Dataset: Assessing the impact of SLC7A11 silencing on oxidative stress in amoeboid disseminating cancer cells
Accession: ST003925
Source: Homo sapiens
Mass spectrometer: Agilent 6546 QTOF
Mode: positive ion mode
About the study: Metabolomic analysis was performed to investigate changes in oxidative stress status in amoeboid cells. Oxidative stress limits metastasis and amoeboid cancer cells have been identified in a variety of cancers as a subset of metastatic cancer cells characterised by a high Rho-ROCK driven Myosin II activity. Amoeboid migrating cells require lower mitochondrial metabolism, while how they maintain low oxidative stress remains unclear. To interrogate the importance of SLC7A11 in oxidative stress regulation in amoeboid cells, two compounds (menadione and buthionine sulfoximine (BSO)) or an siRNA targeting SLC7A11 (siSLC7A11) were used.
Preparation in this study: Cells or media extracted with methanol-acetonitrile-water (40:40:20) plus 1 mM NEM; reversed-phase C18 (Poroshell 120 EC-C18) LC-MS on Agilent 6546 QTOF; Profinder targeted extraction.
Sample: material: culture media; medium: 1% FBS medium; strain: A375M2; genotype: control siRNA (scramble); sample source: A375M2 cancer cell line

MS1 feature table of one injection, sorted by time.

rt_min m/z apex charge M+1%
9.12 406.168 2.6e4 - -
9.12 634.347 1.6e4 2 50
9.12 680.188 1.2e4 - -
9.12 295.126 1.1e4 1 29
9.12 346.137 8.2e3 1 33
9.14 395.920 2.3e4 - -
9.16 220.933 3.9e4 - -
9.16 353.066 3.5e4 1 15
9.16 122.044 3.3e4 - -
9.16 347.050 3.3e4 1 17
9.16 538.977 1.9e4 - -
9.16 506.070 1.8e4 1 24
9.16 128.001 1.8e4 - -
9.16 341.996 1.5e4 1 25
9.16 401.936 1.3e4 - -
9.16 512.088 1.3e4 - -
9.16 343.985 1.3e4 - -
9.16 518.105 1.2e4 - -
9.16 242.915 1.2e4 - -
9.16 365.966 1.1e4 - -
9.16 339.084 1.1e4 - -
9.16 182.020 1.1e4 - -
9.16 202.923 1.1e4 - -
9.16 363.977 1.0e4 - -
9.16 144.038 1.0e4 - -
9.16 523.004 1.0e4 - -
9.16 385.970 1.0e4 - -
9.16 544.992 9.8e3 - -
9.16 617.142 9.5e3 1 37
9.16 112.006 9.1e3 - -
9.16 407.954 8.3e3 - -
9.16 496.112 7.7e3 - -
9.16 204.001 7.6e3 - -
9.16 142.014 6.9e3 - -
9.16 112.977 6.9e3 - -
9.16 682.033 6.7e3 - -
9.16 577.898 6.6e3 - -
9.16 555.914 6.5e3 - -
9.16 418.876 6.4e3 - -
9.17 281.078 3.6e4 1 17
9.17 331.072 2.4e4 1 32
9.17 309.102 2.2e4 - -
9.17 357.073 1.8e4 - -
9.17 100.010 1.8e4 - -
9.17 363.159 1.3e4 - -
9.17 468.125 1.3e4 1 22
9.17 490.094 1.2e4 1 36
9.17 265.101 1.1e4 - -
9.17 253.061 1.1e4 - -
9.17 127.065 1.1e4 - -
9.17 440.110 1.1e4 1 21
9.17 143.995 1.0e4 - -
9.17 329.061 9.4e3 - -
9.17 501.030 8.9e3 - -
9.17 566.974 8.2e3 - -
9.17 363.989 6.2e3 - -
9.19 120.989 1.2e4 - -
9.19 124.059 1.1e4 - -
9.19 100.027 1.0e4 - -
9.19 631.186 1.0e4 1 30
9.19 686.070 7.8e3 1 53
9.21 472.153 2.2e4 1 40
9.21 664.092 1.5e4 1 30
9.21 505.058 1.1e4 - -
9.21 102.090 8.4e3 - -
9.21 507.048 6.8e3 - -
9.22 351.090 2.8e4 1 27
9.22 635.222 1.2e4 - -
9.22 794.250 9.5e3 1 40
9.22 208.095 6.8e3 - -
9.22 718.976 6.7e3 - -
9.22 333.073 6.1e3 - -
9.24 147.043 4.5e4 1 13
9.24 120.043 3.7e4 1 10
9.24 105.044 1.9e4 - -
9.24 279.131 1.9e4 1 28
9.24 106.064 1.7e4 - -
9.24 345.074 1.5e4 1 23
9.24 121.064 1.4e4 - -
9.24 108.055 1.4e4 - -
9.24 696.997 1.4e4 - -
9.24 827.154 1.4e4 1 36
9.24 162.090 1.4e4 - -
9.24 651.191 1.2e4 - -
9.24 118.040 9.9e3 - -
9.24 543.015 9.0e3 1 27
9.24 174.021 8.0e3 - -
9.24 143.080 7.7e3 - -
9.24 137.058 7.6e3 - -
9.24 702.038 7.6e3 - -
9.24 193.092 7.3e3 - -
9.24 233.126 6.6e3 - -
9.24 117.056 6.4e3 - -
9.24 289.115 6.3e3 - -
9.24 849.126 6.1e3 1 56
9.26 243.168 2.3e4 - -
9.26 289.173 2.2e4 - -
9.26 891.702 9.0e3 - -
9.26 471.351 8.3e3 - -
9.26 891.453 7.8e3 - -
9.26 422.137 7.7e3 - -
9.26 558.983 7.7e3 - -
9.26 133.051 7.2e3 - -
9.26 375.100 7.1e3 - -
9.26 891.441 7.0e3 - -
9.27 330.063 9.6e3 - -
9.29 457.261 7.4e3 1 43
9.29 261.066 7.0e3 - -
9.29 438.094 6.7e3 - -
9.31 779.939 2.0e4 2 89
9.31 390.129 1.4e4 1 24
9.31 520.294 8.8e3 3 106
9.32 188.037 1.6e4 - -
9.32 353.067 1.6e4 - -
9.32 168.049 1.0e4 - -
9.32 538.976 9.0e3 - -
9.32 512.089 7.8e3 - -
9.32 363.977 7.4e3 - -
9.32 474.087 6.7e3 - -
9.34 659.157 1.1e4 - -
9.34 497.188 9.5e3 - -
9.34 144.080 8.8e3 - -
9.34 665.174 6.5e3 - -
9.34 925.232 6.0e3 - -
9.36 316.209 2.7e4 1 17
9.36 214.926 1.0e4 - -
9.37 114.090 2.5e4 - -
9.37 835.118 1.0e4 1 31
9.37 501.312 8.7e3 - -
9.37 218.938 8.5e3 - -
9.39 102.924 1.9e4 - -
9.39 330.082 1.5e4 2 33
9.39 620.210 1.1e4 - -
9.39 298.868 8.1e3 - -
9.39 258.880 6.0e3 - -
9.41 187.095 3.7e4 - -
9.41 243.085 2.4e4 - -
9.41 690.227 2.4e4 1 37
9.41 351.089 1.3e4 - -
9.41 406.169 9.9e3 - -
9.41 712.208 7.7e3 - -
9.41 144.101 7.2e3 - -
9.41 407.261 6.8e3 - -
9.41 645.192 6.7e3 - -
9.41 425.210 6.1e3 - -
9.42 523.155 3.0e4 1 21
9.42 506.291 2.6e4 - -
9.42 369.110 2.1e4 - -
9.42 521.035 1.1e4 - -
9.42 454.126 1.1e4 - -
9.42 345.077 1.1e4 - -
9.42 797.074 1.0e4 - -
9.42 300.164 8.1e3 - -
9.42 820.632 7.5e3 - -
9.42 675.413 6.5e3 - -
9.42 820.827 6.3e3 - -
9.42 686.555 6.0e3 - -
9.44 501.174 3.0e4 1 27
9.44 635.226 2.6e4 1 40
9.44 311.155 2.5e4 - -
9.44 322.134 2.0e4 - -
9.44 605.149 1.9e4 1 34
9.44 615.193 1.6e4 1 26
9.44 759.120 1.3e4 - -
9.44 341.111 1.3e4 - -
9.44 407.185 1.3e4 - -
9.44 857.685 1.2e4 2 70
9.44 484.309 1.2e4 - -
9.44 951.056 1.1e4 - -
9.44 722.653 9.9e3 - -
9.44 781.109 7.7e3 - -
9.44 722.505 7.0e3 - -
9.44 813.040 6.5e3 - -
9.44 857.438 6.4e3 2 161
9.44 842.595 6.4e3 - -
9.44 732.901 6.1e3 - -
9.46 119.048 3.8e4 1 17
9.46 251.101 3.5e4 1 18
9.46 120.043 3.3e4 - -
9.46 289.173 2.6e4 - -
9.46 593.211 2.5e4 1 35
9.46 147.043 2.4e4 - -
9.46 146.059 1.4e4 - -
9.46 996.316 1.4e4 1 42
9.46 106.064 1.4e4 - -
9.46 105.044 1.3e4 - -
9.46 905.251 1.3e4 1 47
9.46 162.090 1.1e4 - -
9.46 118.064 1.0e4 - -
9.46 842.760 8.4e3 2 59
9.46 121.064 7.8e3 - -
9.46 202.105 7.8e3 - -
9.46 580.658 7.6e3 - -
9.46 326.114 7.4e3 - -
9.46 1166.333 7.0e3 - -
9.46 1011.110 6.9e3 - -
9.46 1011.307 6.7e3 - -
9.46 133.051 6.4e3 - -
9.46 1181.387 6.3e3 - -
9.46 233.126 6.2e3 - -
9.46 118.040 6.1e3 - -
9.47 165.062 1.5e4 - -
9.47 279.131 1.5e4 - -
9.47 696.532 1.3e4 - -
9.47 108.055 1.3e4 - -
9.47 957.475 9.2e3 - -
9.47 130.158 9.1e3 - -
9.47 957.270 9.1e3 - -
9.47 298.116 7.9e3 - -
9.47 145.063 6.4e3 - -
9.47 957.070 6.3e3 - -
9.49 1298.325 7.5e3 - -
9.49 789.999 6.5e3 - -
9.51 987.753 3.6e4 - -
9.51 987.503 3.2e4 2 81
9.51 790.403 1.8e4 - -
9.51 987.251 1.7e4 1 94
9.51 794.599 1.4e4 - -
9.51 790.604 1.4e4 - -
9.51 790.203 1.4e4 - -
9.51 794.800 1.3e4 - -
9.51 993.245 9.1e3 - -
9.51 794.999 9.0e3 - -
9.51 1316.667 8.9e3 - -
9.51 1336.294 8.5e3 - -
9.51 790.804 8.4e3 - -
9.51 1316.335 7.8e3 - -
9.51 113.070 7.6e3 - -
9.51 993.503 6.1e3 - -
9.52 155.116 3.9e4 1 11
9.52 169.132 3.5e4 - -
9.52 143.080 2.6e4 - -
9.52 124.075 1.6e4 - -
9.52 309.101 1.3e4 - -
9.52 198.101 7.6e3 - -
9.52 101.070 7.4e3 - -
9.52 179.116 7.4e3 - -
9.52 658.671 6.3e3 - -
9.54 141.064 1.5e4 - -
9.54 215.137 1.1e4 - -
9.54 155.080 1.1e4 - -
9.56 297.085 2.2e4 - -
9.56 169.095 2.1e4 - -
9.56 562.155 2.0e4 - -
9.56 110.059 1.8e4 - -
9.56 199.105 1.1e4 - -
9.56 182.108 1.1e4 - -
9.56 375.115 6.5e3 - -
9.57 362.238 3.0e4 1 24
9.57 227.101 2.9e4 1 17
9.57 247.109 1.5e4 - -
9.57 139.085 1.3e4 - -
9.57 246.168 1.3e4 - -
9.57 108.043 1.1e4 - -
9.57 176.072 6.9e3 - -
9.57 561.779 6.3e3 - -
9.57 153.064 6.2e3 - -
9.59 128.069 4.4e4 1 9
9.59 202.051 1.9e4 - -
9.59 186.057 1.4e4 - -
9.59 306.095 1.4e4 - -
9.59 991.254 8.6e3 - -
9.59 184.062 8.5e3 - -
9.59 561.581 8.1e3 2 101
9.59 170.116 7.5e3 - -
9.59 561.933 7.3e3 - -
9.59 340.256 6.4e3 - -
9.59 561.744 6.0e3 3 106
9.61 585.216 2.1e4 - -
9.61 240.121 2.1e4 - -
9.61 156.064 1.8e4 - -
9.61 130.049 1.5e4 - -
9.61 239.083 1.5e4 - -
9.61 343.097 1.4e4 - -
9.61 142.031 1.2e4 - -
9.61 611.480 1.2e4 - -
9.61 422.138 1.2e4 - -
9.61 550.845 1.1e4 2 84
9.61 419.129 1.1e4 - -
9.61 563.149 9.4e3 - -
9.61 669.484 9.2e3 - -
9.61 1118.359 9.2e3 1 77
9.61 561.553 8.5e3 2 78
9.61 991.006 7.9e3 2 94
9.61 793.203 7.2e3 - -
9.61 561.842 6.1e3 - -
9.62 1142.343 3.5e4 - -
9.62 113.004 3.3e4 - -
9.62 289.173 2.0e4 - -
9.62 464.169 2.0e4 - -
9.62 289.086 1.5e4 - -
9.62 561.495 1.2e4 2 49
9.62 974.501 1.2e4 - -
9.62 812.251 1.2e4 2 56
9.62 974.904 1.1e4 - -
9.62 561.523 9.6e3 3 55
9.62 561.608 9.2e3 - -
9.62 696.362 8.6e3 - -
9.62 561.731 8.3e3 - -
9.62 561.641 8.2e3 3 88
9.62 696.506 8.1e3 - -
9.62 383.089 8.0e3 - -
9.62 561.692 7.8e3 3 121
9.62 561.908 7.6e3 1 50
9.62 424.133 7.4e3 - -
9.62 561.533 7.1e3 2 94
9.62 260.088 6.5e3 - -
9.62 696.647 6.3e3 - -
9.62 561.666 6.1e3 3 101
9.62 136.038 6.0e3 - -
9.64 413.099 2.0e4 1 24
9.64 561.465 1.4e4 1 48
9.64 184.041 1.2e4 - -
9.64 313.082 1.1e4 - -
9.64 1297.325 1.0e4 1 46
9.64 974.700 1.0e4 - -
9.64 812.086 1.0e4 3 102
9.64 561.633 8.4e3 3 85
9.64 816.085 8.0e3 - -
9.64 160.041 7.8e3 - -
9.64 975.102 7.5e3 - -
9.64 561.704 7.5e3 3 88
9.64 696.220 6.6e3 - -
9.64 561.875 6.5e3 - -
9.66 584.297 4.3e4 - -
9.66 243.168 2.9e4 1 17
9.66 1335.272 2.7e4 1 58
9.66 580.162 2.3e4 1 37
9.66 266.136 1.7e4 - -
9.66 329.078 1.1e4 - -
9.66 441.094 1.1e4 - -
9.66 451.211 1.0e4 - -
9.66 598.136 8.8e3 - -
9.66 997.314 6.8e3 1 51
9.67 921.065 2.2e4 - -
9.67 1150.579 1.7e4 - -
9.67 571.339 1.6e4 1 45
9.67 593.174 1.4e4 1 30
9.67 1319.302 1.2e4 1 54
9.67 1150.331 1.1e4 2 147
9.67 329.147 1.1e4 - -
9.67 850.447 1.1e4 - -
9.67 1165.324 1.1e4 1 52
9.67 1151.079 1.1e4 - -
9.67 292.080 9.3e3 - -
9.67 761.107 9.2e3 - -
9.67 768.060 7.0e3 - -
9.69 920.666 3.7e4 - -
9.69 920.866 3.4e4 - -
9.69 311.155 3.1e4 1 13
9.69 767.388 3.1e4 - -
9.69 732.445 2.8e4 1 41
9.69 136.074 2.8e4 - -
9.69 920.465 2.8e4 - -
9.69 771.054 2.4e4 - -
9.69 767.223 2.3e4 3 117
9.69 767.724 2.1e4 - -
9.69 216.121 1.8e4 - -
9.69 770.885 1.8e4 3 106
9.69 925.064 1.7e4 - -
9.69 1187.714 1.7e4 - -
9.69 522.310 1.6e4 - -
9.69 311.064 1.6e4 - -
9.69 771.387 1.5e4 - -
9.69 921.266 1.4e4 - -
9.69 924.862 1.3e4 - -
9.69 925.262 1.2e4 - -
9.69 456.278 1.2e4 - -
9.69 850.647 1.2e4 - -
9.69 159.111 1.2e4 - -
9.69 920.263 1.2e4 - -
9.69 658.049 1.1e4 - -
9.69 277.067 1.1e4 - -
9.69 357.208 1.0e4 - -
9.69 1063.061 1.0e4 - -
9.69 850.851 1.0e4 - -
9.69 709.044 9.9e3 3 67
9.69 230.046 9.8e3 - -
9.69 709.209 9.7e3 - -
9.69 661.190 9.5e3 - -
9.69 925.460 9.3e3 - -
9.69 658.194 8.6e3 - -
9.69 657.764 8.2e3 - -
9.69 197.988 6.7e3 - -
9.69 851.049 6.5e3 - -
9.69 661.334 6.4e3 - -
9.71 593.321 3.9e4 1 30
9.71 605.352 2.5e4 2 68
9.71 528.196 1.3e4 - -
9.71 356.201 1.1e4 - -
9.71 341.074 9.9e3 - -
9.71 353.154 9.9e3 - -
9.71 767.055 8.1e3 - -
9.71 400.227 7.6e3 - -
9.71 187.105 7.4e3 - -
9.71 431.142 7.1e3 - -
9.71 235.087 6.9e3 - -
9.71 171.111 6.8e3 - -
9.71 1357.249 6.6e3 - -
9.71 286.173 6.1e3 - -
